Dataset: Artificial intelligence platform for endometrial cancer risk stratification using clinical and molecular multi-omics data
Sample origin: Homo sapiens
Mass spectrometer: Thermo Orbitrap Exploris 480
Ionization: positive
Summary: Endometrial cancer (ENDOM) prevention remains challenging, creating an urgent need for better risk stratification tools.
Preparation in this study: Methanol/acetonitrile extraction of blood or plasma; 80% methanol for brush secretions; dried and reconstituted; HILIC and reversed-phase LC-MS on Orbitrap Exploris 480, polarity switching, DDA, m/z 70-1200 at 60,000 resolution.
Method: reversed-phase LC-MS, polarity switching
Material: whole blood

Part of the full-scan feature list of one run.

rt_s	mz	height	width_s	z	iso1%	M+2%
34	300.024	1.1e6	3	-	-	-
34	102.968	1.1e6	3	-	-	-
34	99.979	1.0e6	3	-	-	-
34	297.985	9.4e5	3	-	-	-
34	317.017	7.7e5	3	-	-	-
34	79.520	7.4e5	3	-	-	-
34	154.977	5.2e5	2	-	-	-
35	303.052	5.4e6	3	-	-	-
35	401.009	3.4e6	3	1	28	-
35	82.998	3.4e6	2	-	-	-
35	482.999	2.7e6	3	-	-	-
35	71.529	2.6e6	3	-	-	-
35	382.998	1.9e6	3	-	-	-
35	285.067	1.8e6	3	-	-	-
35	219.020	1.5e6	3	-	-	-
35	302.057	1.4e6	3	-	-	-
35	422.991	1.2e6	3	-	-	-
35	319.055	1.2e6	3	-	-	-
35	347.016	1.1e6	3	-	-	-
35	71.531	9.9e5	3	-	-	-
35	424.986	8.9e5	3	-	-	-
35	291.973	8.7e5	2	-	-	-
35	275.971	6.7e5	4	-	-	-
35	87.004	4.9e5	4	-	-	-
35	345.018	6.0e6	3	-	-	-
35	344.022	5.7e6	3	-	-	-
35	165.051	5.6e6	5	-	-	-
35	407.013	5.4e6	3	1	39	63
35	203.113	5.3e6	5	-	-	-
35	202.056	5.2e6	4	-	-	-
35	225.009	3.7e6	3	1	26	-
35	266.036	3.1e6	3	-	-	-
35	467.021	2.9e6	3	-	-	-
35	283.000	2.8e6	3	-	-	-
35	326.012	2.7e6	3	-	-	-
35	346.019	2.4e6	3	-	-	-
35	327.008	2.2e6	3	-	-	-
35	301.010	1.9e6	3	-	-	-
35	449.023	1.9e6	3	-	-	-
35	469.020	1.7e6	3	-	-	-
35	443.021	1.7e6	4	-	-	-
35	265.026	1.2e6	4	-	-	-
35	283.013	1.1e6	3	-	-	-
35	223.085	1.0e6	4	-	-	-
35	80.050	9.1e5	14	-	-	-
35	175.045	9.0e5	4	-	-	-
35	201.097	8.2e5	5	-	-	-
36	125.025	5.7e6	5	1	11	-
36	489.018	3.7e6	4	1	51	56
36	404.990	3.2e6	3	1	25	-
36	181.038	3.1e6	5	-	-	-
36	180.040	2.3e6	4	-	-	-
36	181.074	2.3e6	4	-	-	-
36	83.037	2.1e6	4	-	-	-
36	205.074	1.4e6	3	-	-	-
36	202.092	1.3e6	4	-	-	-
36	159.050	1.3e6	4	-	-	-
36	182.066	1.0e6	4	-	-	-
36	502.970	9.0e5	5	-	-	-
36	83.999	8.6e5	4	-	-	-
36	205.110	8.6e5	4	-	-	-
36	84.995	7.6e5	4	-	-	-
36	215.076	7.0e5	3	-	-	-
37	568.996	4.6e6	3	-	-	-
37	553.021	4.6e6	3	-	-	-
37	593.015	4.4e6	3	-	-	-
37	486.993	4.4e6	3	-	-	-
37	675.020	3.7e6	2	-	-	-
37	444.982	2.3e6	3	-	-	-
37	815.006	2.2e6	3	-	-	-
37	608.989	2.1e6	3	-	-	-
37	529.009	1.8e6	3	-	-	-
37	555.019	1.5e6	3	-	-	-
37	180.077	1.5e6	4	-	-	-
37	637.024	1.4e6	3	-	-	-
37	362.979	1.3e6	3	-	-	-
37	83.039	1.2e6	3	-	-	-
37	666.972	1.2e6	3	-	-	-
37	221.123	1.1e6	4	-	-	-
37	531.007	1.1e6	3	-	-	-
37	167.048	9.1e5	4	-	-	-
37	288.992	8.9e5	4	-	-	-
37	215.113	7.2e5	5	-	-	-
37	136.940	5.9e6	3	-	-	-
37	80.034	4.3e6	5	-	-	-
37	83.536	3.9e6	5	-	-	-
37	799.030	3.2e6	3	-	-	-
37	71.531	3.0e6	3	-	-	-
37	733.002	2.9e6	3	-	-	-
37	577.015	2.8e6	4	-	-	-
37	183.011	2.7e6	3	-	-	-
37	83.038	2.6e6	4	-	-	-
37	123.040	2.6e6	5	-	-	-
37	584.970	2.4e6	3	-	-	-
37	118.035	2.3e6	4	-	-	-
37	442.958	2.3e6	2	-	-	-
37	690.992	1.9e6	3	-	-	-
37	73.532	1.4e6	5	-	-	-
37	222.088	1.1e6	4	-	-	-
37	80.535	1.0e6	3	-	-	-
37	91.542	1.0e6	4	-	-	-
38	218.943	3.6e6	2	-	-	-
38	191.077	3.5e6	4	-	-	-
38	177.061	1.8e6	4	-	-	-
39	590.010	3.4e6	4	-	-	-
39	169.095	2.9e6	3	-	-	-
39	361.029	2.4e6	3	-	-	-
39	383.011	1.6e6	4	-	-	-
39	155.079	1.5e6	3	-	-	-
39	500.985	6.1e6	3	-	-	-
39	778.016	3.8e6	4	-	-	-
39	133.097	2.9e6	3	-	-	-
39	434.955	2.5e6	3	-	-	-
40	156.077	3.2e6	5	-	-	-
40	516.958	2.7e6	3	-	-	-
41	478.993	5.6e6	5	-	-	-
41	440.982	4.8e6	2	-	-	-
41	470.922	4.4e6	3	-	-	-
41	462.963	4.3e6	2	-	-	-
41	536.952	3.9e6	3	-	-	-
41	478.937	3.6e6	2	-	-	-
41	418.999	2.0e6	3	-	-	-
41	192.024	1.1e6	13	-	-	-
41	214.006	1.1e6	8	-	-	-
41	180.904	4.9e6	10	-	-	-
41	256.821	4.5e6	2	-	-	-
41	254.824	3.6e6	2	-	-	-
41	272.795	3.4e6	3	-	-	-
41	198.862	3.4e6	3	-	-	-
41	196.865	3.3e6	3	-	-	-
41	410.759	2.2e6	3	-	-	-
41	196.878	1.5e6	4	-	-	-
41	214.836	1.3e6	3	-	-	-
41	596.908	1.3e6	4	-	-	-
41	610.884	1.3e6	3	-	-	-
41	670.840	8.7e5	4	-	-	-
41	706.750	8.6e5	3	-	-	-
41	612.882	8.3e5	3	-	-	-
41	728.797	6.2e5	3	-	-	-
41	318.803	4.9e5	5	-	-	-
42	436.801	4.6e6	3	-	-	-
42	252.858	4.0e6	3	-	-	-
42	412.756	3.9e6	3	-	-	-
42	254.855	3.1e6	3	-	-	-
42	420.827	3.0e6	3	-	-	-
42	116.891	2.7e6	3	-	-	-
42	414.753	2.6e6	3	-	-	-
42	418.830	2.5e6	3	-	-	-
42	428.730	2.5e6	3	-	-	-
42	494.759	2.4e6	3	-	-	-
42	278.868	2.4e6	3	-	-	-
42	280.865	2.4e6	3	-	-	-
42	294.842	2.3e6	3	-	-	-
42	270.798	2.1e6	3	-	-	-
42	396.782	2.1e6	3	-	-	-
42	296.839	1.8e6	3	-	-	-
42	212.839	1.6e6	3	-	-	-
42	496.757	1.5e6	3	-	-	-
42	510.733	1.5e6	3	-	-	-
42	240.878	1.5e6	3	-	-	-
42	450.778	1.5e6	3	-	-	-
42	486.689	1.4e6	3	-	-	-
42	568.691	1.4e6	2	-	-	-
42	422.825	1.3e6	3	-	-	-
42	338.824	1.3e6	3	-	-	-
42	312.813	1.2e6	3	-	-	-
42	216.015	1.2e6	3	-	-	-
42	224.904	1.1e6	3	-	-	-
42	454.772	1.1e6	3	-	-	-
42	100.917	9.9e5	3	-	-	-
42	668.841	8.7e5	3	-	-	-
42	197.101	6.8e5	3	-	-	-
42	626.857	4.6e5	3	-	-	-
43	276.902	5.9e6	3	-	-	-
43	207.014	4.3e6	6	-	-	-
43	460.845	3.4e6	3	-	-	-
43	434.804	3.0e6	3	-	-	-
43	458.848	2.5e6	3	-	-	-
43	444.871	2.5e6	3	-	-	-
43	452.775	2.5e6	3	-	-	-
43	169.986	2.4e6	9	-	-	-
43	442.874	2.3e6	3	-	-	-
43	136.940	2.3e6	3	-	-	-
43	278.899	2.2e6	3	-	-	-
43	200.041	2.1e6	3	-	-	-
43	378.842	1.9e6	3	-	-	-
43	438.798	1.9e6	3	-	-	-
43	162.951	1.9e6	3	-	-	-
43	408.960	1.8e6	3	-	-	-
43	466.919	1.8e6	3	-	-	-
43	384.916	1.6e6	3	-	-	-
43	400.890	1.6e6	3	-	-	-
43	516.807	1.6e6	3	-	-	-
43	476.819	1.5e6	3	-	-	-
43	576.763	1.5e6	3	-	-	-
43	474.822	1.4e6	3	-	-	-
43	502.830	1.4e6	3	-	-	-
43	376.845	1.4e6	3	-	-	-
43	270.829	1.3e6	3	-	-	-
43	298.025	1.3e6	3	-	-	-
